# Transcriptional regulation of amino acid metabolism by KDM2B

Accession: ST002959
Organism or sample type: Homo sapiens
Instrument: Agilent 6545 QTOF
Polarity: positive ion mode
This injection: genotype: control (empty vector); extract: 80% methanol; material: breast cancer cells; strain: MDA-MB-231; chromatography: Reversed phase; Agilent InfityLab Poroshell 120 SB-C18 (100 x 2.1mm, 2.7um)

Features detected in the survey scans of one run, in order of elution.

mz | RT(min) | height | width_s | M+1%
297.1112 | 3.15 | 1.5e5 | 5 | -
261.1439 | 3.16 | 1.2e6 | 4 | -
262.1645 | 3.16 | 2.4e5 | 9 | -
189.1228 | 3.17 | 2.1e5 | 5 | -
247.1282 | 3.17 | 1.8e5 | 5 | -
204.1227 | 3.20 | 4.0e5 | 4 | 13
666.1300 | 3.20 | 2.6e5 | 5 | 29
152.0702 | 3.20 | 2.3e5 | 16 | -
328.1491 | 3.22 | 1.8e5 | 21 | -
158.0960 | 3.22 | 1.7e5 | 7 | -
188.1276 | 3.23 | 4.7e5 | 5 | -
191.1457 | 3.23 | 2.4e5 | 109 | -
101.0599 | 3.24 | 2.8e5 | 433 | -
204.0862 | 3.26 | 7.6e5 | 4 | -
86.0605 | 3.26 | 3.4e5 | 118 | -
203.1383 | 3.27 | 8.2e5 | 4 | -
104.1072 | 3.27 | 4.2e5 | 68 | -
373.2074 | 3.28 | 1.7e5 | 5 | 14
144.0651 | 3.29 | 4.8e5 | 6 | -
479.1788 | 3.30 | 7.8e5 | 4 | 24
200.0911 | 3.30 | 4.1e5 | 5 | -
218.1018 | 3.30 | 2.4e5 | 5 | -
263.1597 | 3.30 | 2.3e5 | 5 | -
240.0932 | 3.32 | 6.9e5 | 5 | 19
499.1151 | 3.33 | 4.2e5 | 4 | 22
311.1268 | 3.33 | 3.4e5 | 5 | 12
84.9601 | 3.33 | 2.7e5 | 676 | -
278.6120 | 3.33 | 1.7e5 | 4 | -
204.1226 | 3.36 | 5.4e5 | 6 | 13
104.9635 | 3.37 | 8.4e5 | 191 | -
187.0074 | 3.37 | 4.8e5 | 238 | -
151.0961 | 3.39 | 1.0e6 | 4 | -
168.1226 | 3.39 | 5.4e5 | 4 | -
189.1227 | 3.39 | 5.3e5 | 4 | -
196.1538 | 3.39 | 4.1e5 | 4 | -
161.9810 | 3.39 | 3.1e5 | 23 | -
193.9866 | 3.39 | 2.6e5 | 28 | -
85.0652 | 3.39 | 1.9e5 | 4 | -
215.0480 | 3.41 | 2.9e5 | 4 | -
235.1686 | 3.42 | 1.8e5 | 100 | -
310.1389 | 3.43 | 6.0e5 | 4 | 14
194.1172 | 3.43 | 5.5e5 | 31 | -
479.1788 | 3.45 | 5.7e5 | 4 | 23
202.0703 | 3.45 | 5.4e5 | 5 | -
240.0932 | 3.45 | 5.1e5 | 4 | 20
156.0651 | 3.45 | 2.5e5 | 5 | -
247.1282 | 3.46 | 1.7e5 | 5 | -
188.1274 | 3.47 | 4.2e5 | 6 | -
464.0802 | 3.48 | 5.2e5 | 4 | 18
297.1076 | 3.48 | 4.0e5 | 4 | 12
158.1535 | 3.48 | 1.5e5 | 16 | -
253.1175 | 3.49 | 1.9e5 | 4 | -
111.0441 | 3.49 | 1.5e5 | 102 | -
209.9814 | 3.52 | 2.9e5 | 82 | -
481.1047 | 3.52 | 2.4e5 | 4 | 12
314.0900 | 3.53 | 1.7e5 | 4 | 23
204.1224 | 3.56 | 1.2e6 | 5 | 10
509.1540 | 3.56 | 3.2e5 | 4 | 21
236.0335 | 3.56 | 2.4e5 | 5 | -
310.1752 | 3.56 | 1.7e5 | 13 | -
192.1204 | 3.56 | 1.7e5 | 4 | -
205.0151 | 3.58 | 3.7e5 | 4 | -
217.1541 | 3.58 | 3.1e5 | 4 | -
151.0750 | 3.58 | 1.5e5 | 30 | -
394.1264 | 3.59 | 1.0e6 | 4 | 17
209.0917 | 3.59 | 1.0e6 | 4 | 11
311.1243 | 3.59 | 2.8e5 | 8 | 18
380.1109 | 3.65 | 3.9e5 | 4 | 14
160.0752 | 3.67 | 7.7e5 | 4 | -
215.0480 | 3.67 | 4.2e5 | 4 | -
294.1439 | 3.67 | 3.2e5 | 4 | 16
169.0605 | 3.67 | 2.4e5 | 3 | -
278.1160 | 3.67 | 1.9e5 | 4 | -
372.2111 | 3.68 | 3.4e5 | 4 | 36
122.0964 | 3.70 | 1.1e6 | 89 | -
401.2130 | 3.70 | 2.7e5 | 4 | 21
367.1488 | 3.72 | 1.6e5 | 4 | 18
281.1127 | 3.74 | 5.6e5 | 4 | 16
267.0965 | 3.74 | 5.0e5 | 4 | -
194.0478 | 3.77 | 1.4e6 | 4 | -
360.1393 | 3.78 | 2.6e5 | 4 | 11
260.1600 | 3.79 | 2.7e5 | 4 | -
380.1109 | 3.81 | 6.7e5 | 4 | 15
247.1283 | 3.84 | 1.1e6 | 4 | -
483.1204 | 3.87 | 2.7e5 | 4 | 21
134.9962 | 3.89 | 7.6e5 | 72 | -
371.1917 | 3.89 | 2.6e5 | 4 | 13
464.3720 | 3.89 | 2.5e5 | 68 | -
248.1484 | 3.89 | 1.6e5 | 5 | -
144.0652 | 3.92 | 9.9e5 | 4 | -
204.1223 | 3.93 | 1.2e6 | 6 | 10
125.0595 | 3.96 | 2.0e5 | 7 | -
266.0103 | 3.98 | 1.2e6 | 6 | 8
237.0859 | 3.98 | 9.9e5 | 3 | -
91.0546 | 3.98 | 9.7e5 | 5 | -
211.1436 | 3.98 | 4.3e5 | 6 | -
549.1547 | 3.98 | 4.1e5 | 3 | -
369.1117 | 3.98 | 1.8e5 | 3 | -
306.0806 | 3.98 | 1.7e5 | 6 | -
255.9817 | 3.98 | 1.5e5 | 6 | -
